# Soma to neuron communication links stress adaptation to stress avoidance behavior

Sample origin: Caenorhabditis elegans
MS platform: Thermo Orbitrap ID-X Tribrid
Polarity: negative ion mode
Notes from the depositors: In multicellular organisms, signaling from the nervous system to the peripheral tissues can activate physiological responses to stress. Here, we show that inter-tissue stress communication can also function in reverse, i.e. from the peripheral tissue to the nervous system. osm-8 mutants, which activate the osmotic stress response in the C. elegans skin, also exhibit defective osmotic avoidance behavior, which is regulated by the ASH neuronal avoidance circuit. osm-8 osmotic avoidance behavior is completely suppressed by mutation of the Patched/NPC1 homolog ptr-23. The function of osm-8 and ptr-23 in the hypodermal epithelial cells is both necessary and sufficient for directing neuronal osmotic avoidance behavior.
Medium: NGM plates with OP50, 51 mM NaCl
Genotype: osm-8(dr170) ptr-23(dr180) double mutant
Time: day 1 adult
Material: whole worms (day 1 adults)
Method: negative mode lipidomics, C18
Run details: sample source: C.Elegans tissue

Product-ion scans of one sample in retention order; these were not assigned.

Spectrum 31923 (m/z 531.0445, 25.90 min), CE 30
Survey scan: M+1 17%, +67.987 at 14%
67.014 197 | 88.048 198 | 121.030 407 | 126.035 234 | 141.017 484 | 203.032 999 | 492.944 219

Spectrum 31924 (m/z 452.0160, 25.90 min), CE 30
59.014 82 | 61.988 117 | 62.034 75 | 121.029 999 | 141.017 111 | 143.992 147 | 206.007 222

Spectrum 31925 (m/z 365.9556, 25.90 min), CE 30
59.014 56 | 61.988 90 | 119.947 300 | 178.127 47 | 181.159 54 | 283.264 999 | 283.301 74 | 284.268 209

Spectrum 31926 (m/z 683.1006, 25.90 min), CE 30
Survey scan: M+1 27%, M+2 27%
72.075 988 | 235.021 941 | 311.758 880 | 611.302 999

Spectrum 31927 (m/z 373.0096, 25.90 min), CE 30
59.014 409 | 61.988 999 | 70.962 291 | 127.001 753 | 141.017 605 | 194.843 320

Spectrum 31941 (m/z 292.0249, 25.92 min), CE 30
53.032 252 | 59.014 572 | 61.988 999 | 68.898 240 | 193.161 351 | 248.203 522

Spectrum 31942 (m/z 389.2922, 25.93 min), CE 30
59.014 999 | 61.988 37 | 143.991 65

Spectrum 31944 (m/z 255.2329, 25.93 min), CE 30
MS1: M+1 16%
255.162 6 | 255.204 29 | 255.233 999 | 255.287 5 | 255.303 7

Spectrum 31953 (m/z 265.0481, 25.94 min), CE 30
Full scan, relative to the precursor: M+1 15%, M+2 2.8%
55.552 102 | 66.868 111 | 73.671 124 | 81.244 119 | 84.281 113 | 121.029 999

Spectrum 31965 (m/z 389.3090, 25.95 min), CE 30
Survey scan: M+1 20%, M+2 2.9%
59.014 999 | 61.988 35 | 143.991 89

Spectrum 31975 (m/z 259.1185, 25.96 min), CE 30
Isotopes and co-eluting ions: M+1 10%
121.030 999 | 259.119 346

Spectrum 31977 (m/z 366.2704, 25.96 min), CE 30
54.044 111 | 59.014 140 | 61.988 166 | 119.947 587 | 121.029 999 | 143.992 111 | 203.033 446 | 284.268 486

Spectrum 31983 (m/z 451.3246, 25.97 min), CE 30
61.988 234 | 88.049 93 | 121.029 999 | 143.992 143 | 146.966 136 | 206.009 98

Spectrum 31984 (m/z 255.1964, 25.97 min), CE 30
255.203 28 | 255.233 999

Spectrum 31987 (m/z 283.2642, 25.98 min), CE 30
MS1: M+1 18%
118.969 5 | 119.947 6 | 283.264 999

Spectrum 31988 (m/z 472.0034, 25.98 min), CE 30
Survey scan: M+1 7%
61.988 393 | 125.116 104 | 143.992 999

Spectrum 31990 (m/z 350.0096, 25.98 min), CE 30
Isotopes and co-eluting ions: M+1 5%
59.014 588 | 121.030 999 | 283.933 221 | 298.341 233

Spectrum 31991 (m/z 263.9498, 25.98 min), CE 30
83.905 966 | 90.186 999 | 175.646 999 | 178.209 996 | 192.427 927

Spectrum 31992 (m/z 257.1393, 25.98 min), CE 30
66.099 864 | 87.025 874 | 102.991 869 | 123.976 873 | 163.019 999

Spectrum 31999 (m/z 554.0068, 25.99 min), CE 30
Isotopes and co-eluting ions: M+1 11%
122.862 161 | 143.991 999 | 225.993 149 | 278.839 152

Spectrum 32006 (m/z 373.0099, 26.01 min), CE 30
59.014 307 | 61.988 999 | 119.901 212 | 127.001 545 | 141.017 434

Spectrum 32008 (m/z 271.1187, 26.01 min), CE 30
59.014 554 | 63.362 515 | 86.491 559 | 261.419 641 | 271.119 999

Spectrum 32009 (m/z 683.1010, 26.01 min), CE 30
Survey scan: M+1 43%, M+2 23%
113.268 945 | 127.531 999 | 156.584 881

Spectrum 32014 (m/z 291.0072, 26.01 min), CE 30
59.014 146 | 61.988 999 | 63.009 56 | 97.120 50 | 116.962 53 | 127.002 124 | 141.017 83

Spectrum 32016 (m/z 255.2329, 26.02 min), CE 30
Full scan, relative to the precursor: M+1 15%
255.162 7 | 255.204 27 | 255.233 999 | 255.287 5 | 255.304 7

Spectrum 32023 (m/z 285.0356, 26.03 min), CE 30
59.014 170 | 87.063 48 | 121.029 999 | 141.017 81 | 203.032 350

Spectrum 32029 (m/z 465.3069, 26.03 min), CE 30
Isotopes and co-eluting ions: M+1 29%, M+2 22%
56.410 178 | 58.694 190 | 59.014 999 | 106.608 169 | 124.698 157 | 234.660 187 | 405.286 314 | 453.757 198

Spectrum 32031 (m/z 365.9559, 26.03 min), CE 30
59.014 112 | 61.988 66 | 119.947 280 | 178.973 52 | 210.127 58 | 283.264 999 | 284.269 173 | 296.140 49 |
354.746 58

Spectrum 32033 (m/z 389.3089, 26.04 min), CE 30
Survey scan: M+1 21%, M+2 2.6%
59.014 999 | 61.988 35 | 143.991 90

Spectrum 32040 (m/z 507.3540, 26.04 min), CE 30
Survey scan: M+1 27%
59.014 999 | 300.907 241 | 447.335 206 | 489.984 202

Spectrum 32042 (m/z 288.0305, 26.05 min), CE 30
59.014 999 | 203.973 145 | 227.973 160 | 228.981 44

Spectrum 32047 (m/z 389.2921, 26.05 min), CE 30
59.014 999 | 61.988 36 | 143.991 81

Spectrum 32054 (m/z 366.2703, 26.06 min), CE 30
56.915 110 | 61.988 206 | 119.947 806 | 121.030 999 | 203.033 552 | 248.952 117 | 283.268 118 | 284.268 541 |
307.970 127

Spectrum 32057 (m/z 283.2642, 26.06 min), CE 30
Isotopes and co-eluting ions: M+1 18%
118.969 7 | 119.947 7 | 283.264 999

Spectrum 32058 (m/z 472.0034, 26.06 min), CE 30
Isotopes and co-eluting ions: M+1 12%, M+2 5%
61.988 307 | 110.887 78 | 143.992 999 | 469.225 87

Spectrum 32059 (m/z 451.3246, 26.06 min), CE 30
52.525 83 | 55.665 86 | 61.311 77 | 61.988 176 | 77.594 74 | 90.854 89 | 121.030 999 | 146.966 192

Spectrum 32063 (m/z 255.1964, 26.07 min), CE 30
53.986 999

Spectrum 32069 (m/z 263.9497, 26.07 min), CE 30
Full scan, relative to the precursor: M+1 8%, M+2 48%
52.352 999 | 72.375 914 | 95.338 839 | 105.818 915 | 208.512 958

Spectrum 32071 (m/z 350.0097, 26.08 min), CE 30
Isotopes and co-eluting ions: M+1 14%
59.014 576 | 119.489 226 | 121.029 999 | 122.472 183 | 298.745 197

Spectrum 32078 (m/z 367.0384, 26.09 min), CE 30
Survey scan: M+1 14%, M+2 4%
59.014 86 | 121.029 999 | 121.944 33 | 141.017 139 | 203.033 529 | 284.268 154 | 308.970 74

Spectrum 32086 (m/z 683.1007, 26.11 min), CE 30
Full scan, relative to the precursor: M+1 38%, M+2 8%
73.524 999 | 78.148 979 | 79.158 974

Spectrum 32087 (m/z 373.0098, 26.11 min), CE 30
59.014 418 | 61.988 999 | 127.001 894 | 141.017 750 | 143.992 324 | 330.893 229

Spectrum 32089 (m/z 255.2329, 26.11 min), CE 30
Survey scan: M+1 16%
255.162 7 | 255.204 28 | 255.233 999 | 255.287 6 | 255.303 6

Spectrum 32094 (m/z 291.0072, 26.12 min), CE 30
59.014 194 | 61.988 999 | 127.001 204 | 141.017 98

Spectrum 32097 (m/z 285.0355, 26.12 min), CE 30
59.014 157 | 121.029 999 | 141.017 64 | 203.033 303

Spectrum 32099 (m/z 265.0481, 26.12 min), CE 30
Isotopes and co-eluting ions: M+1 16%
59.938 91 | 120.997 101 | 121.029 999

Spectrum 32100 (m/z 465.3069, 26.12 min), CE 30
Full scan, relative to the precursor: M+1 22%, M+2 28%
50.492 162 | 59.014 999 | 64.426 150 | 405.290 487

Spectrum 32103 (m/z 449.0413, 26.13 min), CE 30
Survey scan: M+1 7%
53.932 104 | 119.851 97 | 121.029 632 | 141.017 297 | 203.032 999 | 284.269 141 | 330.360 100

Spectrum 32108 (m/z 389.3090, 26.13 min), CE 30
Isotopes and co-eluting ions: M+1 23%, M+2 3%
59.014 999 | 61.988 37 | 143.991 88

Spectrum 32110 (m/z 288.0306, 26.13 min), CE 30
59.014 999 | 185.962 47 | 203.973 107 | 227.973 155 | 228.981 44

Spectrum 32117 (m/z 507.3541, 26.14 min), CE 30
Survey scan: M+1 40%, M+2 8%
59.014 999 | 116.973 354 | 164.094 283 | 328.209 307 | 447.346 280

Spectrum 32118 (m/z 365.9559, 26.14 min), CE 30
59.014 137 | 119.947 254 | 122.912 49 | 143.991 57 | 162.041 49 | 283.264 999 | 283.301 77 | 284.269 218 |
331.055 60

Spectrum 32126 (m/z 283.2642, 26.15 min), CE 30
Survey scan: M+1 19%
118.969 7 | 119.947 6 | 283.264 999

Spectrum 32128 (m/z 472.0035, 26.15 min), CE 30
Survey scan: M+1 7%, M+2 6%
61.988 468 | 75.055 95 | 143.991 999

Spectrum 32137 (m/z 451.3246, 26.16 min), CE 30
61.988 177 | 106.912 81 | 121.029 999 | 141.018 100 | 146.966 177 | 149.905 82 | 149.956 98 | 206.009 177 |
387.030 102

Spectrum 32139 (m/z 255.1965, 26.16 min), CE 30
255.204 28 | 255.233 999

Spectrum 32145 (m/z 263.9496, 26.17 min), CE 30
51.953 904 | 238.816 999 | 249.067 883

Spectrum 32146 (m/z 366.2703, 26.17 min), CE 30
61.989 141 | 86.008 119 | 119.947 555 | 121.029 999 | 152.024 122 | 185.974 120 | 203.033 619 | 284.269 469

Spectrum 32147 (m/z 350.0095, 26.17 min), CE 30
59.014 482 | 61.988 216 | 80.088 167 | 121.029 999

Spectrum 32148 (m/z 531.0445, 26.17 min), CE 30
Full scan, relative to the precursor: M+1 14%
121.029 416 | 141.017 515 | 203.032 999 | 328.713 218

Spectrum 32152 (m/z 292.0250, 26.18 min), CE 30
59.014 630 | 61.988 999 | 66.501 309 | 87.782 286 | 248.203 809

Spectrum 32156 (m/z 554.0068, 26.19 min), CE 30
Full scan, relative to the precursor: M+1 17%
59.732 170 | 61.988 266 | 123.594 204 | 143.991 999 | 184.797 208 | 256.592 226

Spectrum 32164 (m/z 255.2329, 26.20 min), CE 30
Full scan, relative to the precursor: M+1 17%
255.162 7 | 255.204 28 | 255.233 999 | 255.287 5 | 255.303 7

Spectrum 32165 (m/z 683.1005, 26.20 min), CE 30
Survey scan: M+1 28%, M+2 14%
146.966 792 | 191.419 763 | 221.370 778 | 287.451 745 | 397.921 999 | 624.267 715

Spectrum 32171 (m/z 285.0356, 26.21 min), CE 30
59.014 185 | 121.029 999 | 141.017 70 | 203.033 320

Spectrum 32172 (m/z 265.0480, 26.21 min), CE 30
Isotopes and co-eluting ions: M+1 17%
105.116 120 | 116.052 106 | 121.029 999

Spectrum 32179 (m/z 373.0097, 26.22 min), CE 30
61.988 999 | 127.002 753 | 141.017 644 | 143.992 355 | 213.117 305 | 228.012 239 | 265.743 249

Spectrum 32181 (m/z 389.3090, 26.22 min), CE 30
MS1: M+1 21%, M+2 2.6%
59.014 999 | 61.988 39 | 143.991 86

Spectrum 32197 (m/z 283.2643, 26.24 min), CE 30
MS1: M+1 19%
118.970 6 | 283.264 999

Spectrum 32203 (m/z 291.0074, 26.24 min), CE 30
59.014 215 | 61.988 999 | 127.002 212 | 141.017 83 | 254.998 63

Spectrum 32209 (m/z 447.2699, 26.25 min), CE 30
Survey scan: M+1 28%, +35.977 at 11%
59.014 332 | 118.970 385 | 119.947 331 | 141.017 234 | 143.991 325 | 248.870 265 | 270.305 260 | 283.263 999 |
307.814 231 | 365.268 572

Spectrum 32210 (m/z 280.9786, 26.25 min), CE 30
73.106 197 | 116.128 215 | 116.972 999 | 117.009 198 | 147.158 214 | 199.098 233

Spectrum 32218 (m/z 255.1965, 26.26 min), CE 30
86.032 437 | 173.045 999 | 205.771 454

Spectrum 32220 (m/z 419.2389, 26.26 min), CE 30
59.014 703 | 87.008 423 | 141.017 542 | 205.127 423 | 255.233 999 | 271.176 442 | 287.820 552 | 337.237 514 |
347.133 410

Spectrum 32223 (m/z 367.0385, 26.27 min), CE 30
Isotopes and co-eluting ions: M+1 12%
59.014 89 | 121.029 999 | 141.017 152 | 203.033 546 | 284.268 133 | 308.970 77

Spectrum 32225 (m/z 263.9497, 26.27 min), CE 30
55.985 833 | 56.210 797 | 85.813 815 | 195.418 999 | 199.038 890

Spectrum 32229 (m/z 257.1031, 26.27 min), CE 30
155.863 724 | 257.105 999

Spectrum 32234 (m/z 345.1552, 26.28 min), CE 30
59.014 999 | 91.049 541 | 235.974 806 | 278.251 570 | 345.152 559

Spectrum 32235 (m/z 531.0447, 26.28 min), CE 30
90.039 175 | 121.029 422 | 141.017 395 | 203.032 999 | 291.788 254 | 334.909 182

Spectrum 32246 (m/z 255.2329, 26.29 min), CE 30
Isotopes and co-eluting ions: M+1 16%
173.045 22 | 255.233 999

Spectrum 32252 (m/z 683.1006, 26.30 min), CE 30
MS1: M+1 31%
75.963 999 | 110.927 844 | 296.009 965 | 587.135 967 | 632.378 914

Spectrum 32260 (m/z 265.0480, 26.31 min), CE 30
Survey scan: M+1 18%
104.196 189 | 121.029 999 | 217.533 170 | 233.105 180

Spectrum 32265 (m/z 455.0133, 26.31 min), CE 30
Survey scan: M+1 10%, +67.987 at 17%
50.145 216 | 59.014 287 | 101.264 195 | 107.601 195 | 127.001 757 | 141.017 999

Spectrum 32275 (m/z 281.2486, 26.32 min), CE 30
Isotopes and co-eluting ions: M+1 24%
53.628 15 | 59.758 13 | 95.226 13 | 114.495 13 | 115.685 16 | 116.972 84 | 127.442 15 | 141.016 15 |
281.249 999

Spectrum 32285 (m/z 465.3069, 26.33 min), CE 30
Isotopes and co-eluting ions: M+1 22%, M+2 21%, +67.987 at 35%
59.014 999 | 105.612 200 | 168.785 198 | 200.880 205 | 237.909 193

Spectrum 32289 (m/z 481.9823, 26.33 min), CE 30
54.993 67 | 59.014 248 | 141.017 433 | 235.974 999

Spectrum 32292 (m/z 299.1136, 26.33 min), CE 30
59.014 359 | 69.954 90 | 158.003 87 | 174.995 86 | 217.003 999

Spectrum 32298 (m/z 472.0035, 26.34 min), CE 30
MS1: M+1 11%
57.896 79 | 61.988 370 | 143.991 999

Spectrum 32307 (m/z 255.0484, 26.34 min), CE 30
87.009 366 | 109.866 296 | 173.046 999 | 173.082 388

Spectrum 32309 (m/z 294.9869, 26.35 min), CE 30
53.043 487 | 59.014 999 | 67.101 482 | 154.832 490 | 235.974 794 | 242.898 587

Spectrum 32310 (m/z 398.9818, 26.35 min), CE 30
59.014 999 | 141.017 514 | 234.976 957 | 235.978 167 | 271.943 140 | 342.910 151 | 371.787 164

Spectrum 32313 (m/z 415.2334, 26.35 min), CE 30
59.014 999 | 87.009 320 | 115.973 338 | 402.290 334 | 415.238 562

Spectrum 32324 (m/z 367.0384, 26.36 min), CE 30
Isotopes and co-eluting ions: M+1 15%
59.014 133 | 121.029 999 | 203.032 547 | 351.750 102

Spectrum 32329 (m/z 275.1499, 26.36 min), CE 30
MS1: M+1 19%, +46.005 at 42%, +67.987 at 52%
59.014 370 | 135.063 267 | 143.072 382 | 168.790 261 | 275.152 999

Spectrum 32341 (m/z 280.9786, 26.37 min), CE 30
58.939 301 | 116.972 999

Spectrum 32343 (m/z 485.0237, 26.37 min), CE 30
59.014 164 | 141.017 999 | 157.012 487 | 223.020 93 | 292.688 75 | 357.736 88

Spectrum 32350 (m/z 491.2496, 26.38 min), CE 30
59.014 999 | 61.988 508 | 100.934 612 | 117.962 469 | 143.072 473

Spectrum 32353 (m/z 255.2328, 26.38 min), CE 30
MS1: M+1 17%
87.008 12 | 154.189 9 | 173.045 23 | 246.017 9 | 255.233 999

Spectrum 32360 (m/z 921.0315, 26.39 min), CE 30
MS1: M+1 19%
141.017 631 | 183.006 257 | 193.932 245 | 265.008 568 | 347.011 999

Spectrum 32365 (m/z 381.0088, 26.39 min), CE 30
59.014 158 | 65.564 136 | 66.442 153 | 85.162 157 | 110.403 140 | 117.561 196 | 124.965 153 | 217.003 999

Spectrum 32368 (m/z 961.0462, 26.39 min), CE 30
141.017 999 | 165.317 755 | 175.612 840 | 714.691 832

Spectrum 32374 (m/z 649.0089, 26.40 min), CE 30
100.934 735 | 141.017 999 | 157.012 544 | 158.976 718 | 251.093 197

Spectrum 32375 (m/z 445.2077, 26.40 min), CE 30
59.014 999 | 100.934 351 | 116.067 309 | 116.972 674 | 143.073 383

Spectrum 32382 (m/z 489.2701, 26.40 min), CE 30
57.039 558 | 59.014 941 | 62.056 564 | 89.084 528 | 98.997 500 | 100.933 999 | 158.976 534 | 243.264 523

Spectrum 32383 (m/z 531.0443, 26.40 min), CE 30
59.014 811 | 100.933 810 | 199.115 835 | 203.033 999 | 480.102 866

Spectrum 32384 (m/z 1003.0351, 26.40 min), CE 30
193.865 999 | 246.342 979

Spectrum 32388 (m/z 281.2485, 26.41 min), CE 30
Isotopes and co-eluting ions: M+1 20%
66.985 14 | 234.958 13 | 254.842 15 | 281.249 999

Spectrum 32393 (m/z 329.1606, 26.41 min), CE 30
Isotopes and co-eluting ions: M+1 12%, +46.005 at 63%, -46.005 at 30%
59.014 999 | 100.995 457 | 143.071 942 | 174.059 450 | 186.171 532 | 329.163 776

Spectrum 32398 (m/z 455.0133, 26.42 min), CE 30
50.025 445 | 61.988 641 | 70.929 421 | 127.001 999 | 132.947 462 | 141.017 556 | 153.864 416 | 265.837 397 |
363.230 432 | 378.941 503

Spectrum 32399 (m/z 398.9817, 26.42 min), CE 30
59.014 999 | 61.988 695 | 66.068 699 | 239.048 710

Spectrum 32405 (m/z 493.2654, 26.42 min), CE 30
59.014 388 | 61.988 400 | 66.052 245 | 141.016 333 | 246.982 999 | 328.981 403 | 337.754 236 | 344.292 233 |
453.756 246

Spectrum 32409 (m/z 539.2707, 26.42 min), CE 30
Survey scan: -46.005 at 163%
72.315 999 | 76.274 853 | 100.933 972 | 135.962 928 | 356.903 876

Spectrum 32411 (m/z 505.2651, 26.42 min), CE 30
57.472 612 | 74.532 668 | 81.414 580 | 100.934 999 | 158.977 887 | 206.179 615

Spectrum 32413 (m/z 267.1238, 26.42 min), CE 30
52.480 822 | 53.169 689 | 68.556 686 | 91.636 999 | 132.093 727 | 262.598 764

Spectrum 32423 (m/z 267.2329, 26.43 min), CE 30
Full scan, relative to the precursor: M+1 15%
124.598 60 | 143.102 69 | 165.174 60 | 267.233 999

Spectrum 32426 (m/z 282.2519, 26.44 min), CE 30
59.014 109 | 63.907 60 | 106.022 79 | 142.960 65 | 184.059 56 | 200.945 999 | 282.251 822

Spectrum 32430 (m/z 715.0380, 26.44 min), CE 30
84.240 209 | 110.643 198 | 137.529 245 | 141.017 999 | 214.935 173 | 254.387 210 | 297.842 199

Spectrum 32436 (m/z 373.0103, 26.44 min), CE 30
59.014 999 | 96.945 201 | 127.001 284 | 282.215 224
